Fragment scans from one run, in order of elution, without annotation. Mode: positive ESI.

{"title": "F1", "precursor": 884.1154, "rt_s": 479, "mass_to_charge": [254.970,473.977,493.333,811.066,811.314,811.564,811.813,812.062,825.568,825.826,826.070,826.319,836.827,837.087,837.328,840.328,840.584,840.832,841.089,847.838,848.088,869.104,869.358,869.612,869.855,880.612,881.112,884.115], "rel_int": [106,127,158,170,334,213,128,119,250,344,424,127,191,185,158,141,303,265,207,123,248,117,358,335,226,170,149,1000]}

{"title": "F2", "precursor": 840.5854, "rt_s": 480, "mass_to_charge": [254.966,454.969,686.446,687.442,782.039,782.292,782.541,782.806,796.802,797.051,811.062,811.314,811.562,811.817,822.571,825.575,825.820,826.078,826.325,826.573,826.833,836.582,836.829,837.079,837.330,837.587,837.833,840.585], "rel_int": [116,99,99,107,106,109,145,95,122,130,148,465,304,243,215,617,878,1000,646,279,111,109,458,600,515,183,209,907]}

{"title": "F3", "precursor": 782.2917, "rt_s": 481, "mass_to_charge": [116.117,176.048,214.953,240.950,254.967,268.984,409.266,454.957,467.315,493.325,525.350,552.036,590.387,612.410,641.944,670.491,699.482,728.989,757.511,758.043,767.533,767.782,770.924,779.123,779.330,779.523,779.933,782.290], "rel_int": [122,79,157,116,129,152,92,98,124,98,81,82,101,107,88,83,95,113,92,83,86,244,103,130,115,143,88,1000]}

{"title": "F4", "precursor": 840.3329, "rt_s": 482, "mass_to_charge": [686.443,687.448,782.531,782.792,796.544,796.801,811.064,811.317,811.565,811.822,822.328,822.569,822.818,825.572,825.822,825.968,826.076,826.322,826.576,826.818,836.577,836.829,837.078,837.333,837.581,837.844,838.174,840.338], "rel_int": [184,80,160,77,155,107,224,226,250,187,100,128,100,513,870,77,1000,575,460,101,388,821,992,461,205,128,70,888]}

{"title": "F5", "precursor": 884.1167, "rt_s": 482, "mass_to_charge": [254.969,811.065,811.311,811.552,811.812,825.570,825.825,826.068,826.332,837.079,837.316,837.577,837.830,840.082,840.329,840.583,840.834,841.076,847.844,848.090,869.100,869.347,869.600,869.858,870.111,880.608,882.572,884.113], "rel_int": [155,251,267,241,269,235,206,253,172,145,160,150,109,183,245,366,262,113,149,103,178,290,292,133,135,117,104,1000]}

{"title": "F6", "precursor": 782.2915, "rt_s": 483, "mass_to_charge": [122.068,172.958,214.951,228.967,233.158,240.951,254.967,268.984,435.274,467.301,493.661,496.329,551.365,554.369,554.872,570.718,583.892,641.435,670.458,699.478,767.727,767.783,768.028,768.280,779.418,779.535,780.526,782.294], "rel_int": [59,57,58,66,49,106,122,68,61,43,59,43,47,62,52,47,47,44,54,48,63,62,88,48,51,123,51,1000]}

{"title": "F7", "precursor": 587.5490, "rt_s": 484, "mass_to_charge": [104.964,107.937,132.963,134.979,158.941,172.959,176.047,176.994,186.974,204.951,240.946,272.972,371.153,519.260,520.259,585.448,585.529,587.548], "rel_int": [67,22,15,17,27,44,39,27,38,19,16,17,30,398,159,114,35,1000]}

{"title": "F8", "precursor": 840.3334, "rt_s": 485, "mass_to_charge": [214.952,686.441,687.451,782.035,782.545,782.790,796.798,797.052,797.551,811.063,811.309,811.562,811.816,822.059,822.567,825.570,825.822,826.073,826.323,826.574,826.826,836.578,836.829,837.082,837.337,837.574,837.831,840.335], "rel_int": [77,168,114,107,91,70,135,78,92,218,198,294,195,102,161,451,1000,841,585,396,143,374,646,839,462,233,161,671]}

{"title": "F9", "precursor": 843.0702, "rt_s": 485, "mass_to_charge": [782.302,782.800,796.803,797.055,797.305,811.062,811.313,811.562,811.818,812.060,822.317,822.825,823.072,825.571,825.823,826.073,826.324,826.572,826.825,827.079,839.827,840.085,840.333,840.582,840.838,841.083,841.167,841.335], "rel_int": [96,68,80,116,79,233,532,427,212,199,91,90,79,415,846,630,555,413,153,77,86,462,1000,987,725,407,70,193]}

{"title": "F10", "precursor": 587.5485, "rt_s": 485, "mass_to_charge": [104.964,128.926,158.940,172.957,176.045,176.995,186.977,209.927,214.949,254.970,436.974,519.257,520.261,521.257,585.445,587.547], "rel_int": [54,16,22,53,25,19,34,28,25,18,16,325,136,22,136,1000]}

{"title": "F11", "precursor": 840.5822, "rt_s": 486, "mass_to_charge": [254.968,687.438,782.290,782.542,796.799,797.048,811.062,811.313,811.569,811.815,812.063,822.321,822.575,822.820,825.573,825.822,826.071,826.324,826.571,826.828,836.575,836.829,837.080,837.334,837.581,837.831,838.374,840.583], "rel_int": [80,105,125,98,125,87,218,343,213,252,118,172,170,110,650,913,1000,726,297,118,116,569,671,549,362,177,99,894]}

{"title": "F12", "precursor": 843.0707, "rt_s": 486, "mass_to_charge": [254.969,782.286,796.795,797.302,797.554,811.062,811.311,811.561,811.813,812.063,822.567,822.819,825.572,825.823,826.073,826.326,826.574,826.821,827.080,839.836,840.084,840.332,840.583,840.834,840.985,841.087,841.334,841.570], "rel_int": [60,109,92,69,64,380,493,419,237,139,95,69,621,870,732,547,285,127,69,72,571,1000,924,775,76,377,209,97]}

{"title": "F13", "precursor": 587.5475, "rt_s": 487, "mass_to_charge": [104.963,107.941,172.956,176.046,186.975,214.950,240.953,254.968,519.258,520.262,521.265,585.448,585.531,587.547], "rel_int": [49,19,38,33,40,17,16,28,416,123,25,232,42,1000]}

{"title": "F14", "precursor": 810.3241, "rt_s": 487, "mass_to_charge": [157.099,254.965,435.277,447.289,454.957,473.977,493.659,512.669,513.004,554.367,641.437,641.935,792.943,793.050,793.302,793.348,793.553,796.546,796.801,797.048,797.309,797.554,807.554,807.813,808.058,808.316,808.551,808.751], "rel_int": [351,395,417,368,362,405,589,512,374,349,500,494,366,440,725,395,886,515,1000,628,577,357,655,471,985,785,831,372]}

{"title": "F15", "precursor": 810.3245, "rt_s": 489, "mass_to_charge": [254.967,409.259,415.929,467.301,493.322,512.669,525.849,583.390,583.894,612.408,612.912,641.427,670.954,699.977,782.294,782.533,793.043,793.550,796.547,796.790,797.049,797.289,797.552,807.546,807.807,808.055,808.312,808.551], "rel_int": [252,268,252,243,252,355,246,298,254,278,344,309,276,328,350,314,309,1000,759,456,375,379,338,252,651,648,536,364]}

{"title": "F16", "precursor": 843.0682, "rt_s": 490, "mass_to_charge": [214.949,782.297,782.538,782.797,797.055,811.064,811.309,811.562,811.813,812.062,822.320,822.571,822.815,825.314,825.573,825.820,826.071,826.323,826.574,826.825,839.577,840.079,840.218,840.334,840.585,840.835,841.083,841.330], "rel_int": [64,83,73,68,88,315,476,476,306,115,163,137,74,63,522,964,986,443,297,195,71,646,65,843,1000,783,432,258]}

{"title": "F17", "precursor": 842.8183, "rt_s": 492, "mass_to_charge": [782.296,782.537,782.785,796.551,796.788,797.048,797.313,811.057,811.313,811.565,811.814,812.051,822.327,822.570,822.823,825.576,825.820,826.071,826.325,826.570,826.833,839.840,840.079,840.334,840.585,840.747,840.836,841.084], "rel_int": [81,62,71,105,68,104,61,198,380,369,280,107,104,155,61,574,969,714,467,250,138,58,610,1000,968,73,668,570]}

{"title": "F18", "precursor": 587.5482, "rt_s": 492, "mass_to_charge": [104.965,123.017,162.027,172.960,176.047,176.993,177.052,186.976,269.987,519.259,520.264,521.270,585.448,585.493,585.535,587.549], "rel_int": [25,19,18,37,31,20,16,39,16,401,159,21,41,23,23,1000]}

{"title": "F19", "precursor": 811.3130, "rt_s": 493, "mass_to_charge": [409.264,467.308,473.976,493.325,496.324,525.848,551.369,554.372,583.395,612.412,641.445,699.976,728.496,757.515,782.041,793.051,793.552,796.543,796.806,797.059,797.307,807.557,807.800,808.068,808.341,808.569,808.751,811.312], "rel_int": [20,27,26,30,25,18,18,19,19,27,18,19,23,20,21,22,34,36,31,47,38,20,36,35,20,27,31,1000]}

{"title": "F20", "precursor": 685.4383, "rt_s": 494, "mass_to_charge": [685.437], "rel_int": [1000]}

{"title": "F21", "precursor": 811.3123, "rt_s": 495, "mass_to_charge": [254.970,409.265,435.277,438.286,467.301,474.314,496.324,532.023,551.368,612.412,641.436,670.452,699.482,793.301,793.554,793.799,796.557,796.798,797.051,797.301,797.549,807.809,808.060,808.325,808.556,808.748,809.461,811.312], "rel_int": [30,25,29,23,20,20,26,23,24,22,19,30,20,26,43,21,34,70,50,34,21,39,35,34,32,19,23,1000]}

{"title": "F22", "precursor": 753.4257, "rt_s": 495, "mass_to_charge": [88.082,519.257,685.437,686.442,687.445,703.444], "rel_int": [122,33,1000,483,100,20]}

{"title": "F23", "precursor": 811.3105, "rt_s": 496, "mass_to_charge": [186.104,435.279,454.960,473.973,493.323,496.321,513.004,525.350,532.016,532.350,641.436,670.453,685.429,728.993,757.516,767.521,782.288,793.296,793.542,796.554,796.805,797.049,797.307,807.798,808.057,808.538,808.936,811.309], "rel_int": [23,18,20,20,18,30,25,29,18,19,22,20,24,20,20,17,17,28,18,28,51,41,25,33,33,33,18,1000]}

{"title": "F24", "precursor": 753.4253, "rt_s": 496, "mass_to_charge": [88.081,685.435,686.439,687.440,688.442], "rel_int": [108,1000,487,109,25]}

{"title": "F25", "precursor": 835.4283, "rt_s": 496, "mass_to_charge": [173.055,685.436,686.440,687.444,688.442,811.056,811.310,811.558,811.812], "rel_int": [31,1000,494,108,24,21,37,63,30]}

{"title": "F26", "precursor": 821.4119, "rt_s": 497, "mass_to_charge": [158.131,685.436,686.440,687.441,688.443,782.044,782.291,782.541,783.041,819.063], "rel_int": [142,1000,482,118,31,22,39,37,23,35]}

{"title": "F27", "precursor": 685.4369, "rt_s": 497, "mass_to_charge": [685.437], "rel_int": [1000]}

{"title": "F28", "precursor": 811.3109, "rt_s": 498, "mass_to_charge": [377.233,409.259,416.271,435.280,454.961,473.970,474.311,493.321,512.675,525.355,685.438,699.974,728.498,729.002,782.301,782.536,793.552,793.800,796.544,796.799,797.054,797.301,807.558,807.813,808.059,808.301,808.550,811.310], "rel_int": [20,36,24,19,21,30,30,29,20,26,31,20,20,29,19,20,22,20,32,22,51,23,23,38,40,27,41,1000]}

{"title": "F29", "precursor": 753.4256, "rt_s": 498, "mass_to_charge": [88.082,685.436,686.439,687.442], "rel_int": [64,1000,459,104]}

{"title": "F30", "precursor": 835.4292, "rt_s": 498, "mass_to_charge": [175.014,685.437,686.439,687.442,811.059,811.310,811.563,811.805,812.057], "rel_int": [22,1000,500,117,22,35,44,23,24]}

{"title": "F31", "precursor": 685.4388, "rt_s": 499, "mass_to_charge": [685.438], "rel_int": [1000]}

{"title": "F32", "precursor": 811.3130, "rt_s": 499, "mass_to_charge": [357.883,380.241,438.281,467.307,493.324,496.327,532.023,551.371,554.871,583.384,590.395,641.439,670.453,685.440,686.443,757.511,793.053,793.552,796.556,796.802,797.048,797.298,807.562,807.813,808.062,808.316,808.552,811.313], "rel_int": [17,19,19,19,27,22,16,17,20,15,15,16,17,41,16,16,24,40,33,57,36,20,21,31,37,28,21,1000]}

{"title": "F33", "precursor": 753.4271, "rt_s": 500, "mass_to_charge": [88.081,685.438,686.441,687.445,703.446], "rel_int": [101,1000,455,140,26]}

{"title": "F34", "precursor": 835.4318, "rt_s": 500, "mass_to_charge": [685.437,686.443,687.444,811.311,811.562,811.814,812.059], "rel_int": [1000,529,129,33,44,31,22]}

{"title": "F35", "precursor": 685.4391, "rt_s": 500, "mass_to_charge": [685.439], "rel_int": [1000]}

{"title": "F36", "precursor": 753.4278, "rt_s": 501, "mass_to_charge": [88.081,685.440,686.442,687.444,688.450], "rel_int": [90,1000,514,112,20]}

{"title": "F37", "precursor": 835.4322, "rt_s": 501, "mass_to_charge": [685.438,686.442,687.447,811.313,811.565,811.814], "rel_int": [1000,464,102,25,27,23]}

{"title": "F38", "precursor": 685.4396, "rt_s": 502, "mass_to_charge": [685.439], "rel_int": [1000]}

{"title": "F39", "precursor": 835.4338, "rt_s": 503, "mass_to_charge": [685.439,686.443,687.447,688.448,811.310,811.566], "rel_int": [1000,487,110,20,21,24]}

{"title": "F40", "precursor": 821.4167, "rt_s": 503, "mass_to_charge": [158.132,685.439,686.443,687.444,688.451,782.292], "rel_int": [63,1000,523,114,35,22]}

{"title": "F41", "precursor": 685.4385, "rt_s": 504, "mass_to_charge": [685.438], "rel_int": [1000]}

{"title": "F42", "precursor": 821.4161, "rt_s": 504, "mass_to_charge": [158.132,685.438,686.442,687.446], "rel_int": [79,1000,521,118]}

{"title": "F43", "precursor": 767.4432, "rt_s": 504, "mass_to_charge": [102.099,103.102,685.437,686.441,687.445], "rel_int": [296,28,1000,505,108]}

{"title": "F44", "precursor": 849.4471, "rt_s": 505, "mass_to_charge": [104.964,186.976,685.438,686.442,687.445,811.070,811.316,811.559,811.811,826.074,847.578,847.828], "rel_int": [33,24,1000,498,105,27,68,64,51,25,32,38]}

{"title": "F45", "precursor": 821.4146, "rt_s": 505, "mass_to_charge": [158.131,685.438,686.440,687.445], "rel_int": [60,1000,478,112]}

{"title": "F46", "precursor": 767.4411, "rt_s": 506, "mass_to_charge": [101.042,102.099,685.437,686.440,687.444], "rel_int": [21,243,1000,510,126]}

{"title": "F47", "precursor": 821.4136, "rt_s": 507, "mass_to_charge": [158.131,685.436,686.439,687.443,688.444,782.290,782.537,783.045,818.812], "rel_int": [92,1000,547,105,21,36,30,21,25]}

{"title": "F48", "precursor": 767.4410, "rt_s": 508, "mass_to_charge": [101.042,102.099,103.103,685.437,686.439,687.443,765.421], "rel_int": [39,324,20,1000,514,123,23]}

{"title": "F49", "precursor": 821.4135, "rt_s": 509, "mass_to_charge": [158.131,159.134,240.949,254.968,473.972,493.660,525.350,670.464,685.437,686.440,687.446,699.479,699.984,757.524,782.034,782.289,782.536,782.785,783.041,792.949,804.556,804.952,811.059,811.312,818.553,818.813,819.060,819.314], "rel_int": [197,27,25,23,34,26,24,29,1000,532,114,21,21,23,56,89,58,42,25,28,23,24,54,30,40,71,36,25]}

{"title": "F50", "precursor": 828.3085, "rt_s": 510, "mass_to_charge": [165.092,493.320,685.436,782.034,782.292,782.536,782.787,797.047,811.056,811.311,811.562,811.814,812.064,812.315,825.068,825.322,825.569,825.748,825.821,826.071,826.176,826.322,826.574], "rel_int": [23,21,42,21,49,50,38,32,236,348,331,220,140,52,35,35,512,30,1000,970,25,570,291]}

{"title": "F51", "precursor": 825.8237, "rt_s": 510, "mass_to_charge": [409.261,571.053,583.393,685.435,686.440,687.443,699.491,782.046,782.289,782.542,782.796,783.039,811.061,811.313,811.562,811.811,812.063,812.321,812.569,822.067,822.318,822.570,822.824,823.072,823.330,823.363,823.560,825.821], "rel_int": [40,35,40,76,403,145,34,49,50,101,93,37,320,513,511,346,149,62,31,43,111,175,68,36,32,32,34,1000]}

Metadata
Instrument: impact HD
Run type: pooled QC
Study: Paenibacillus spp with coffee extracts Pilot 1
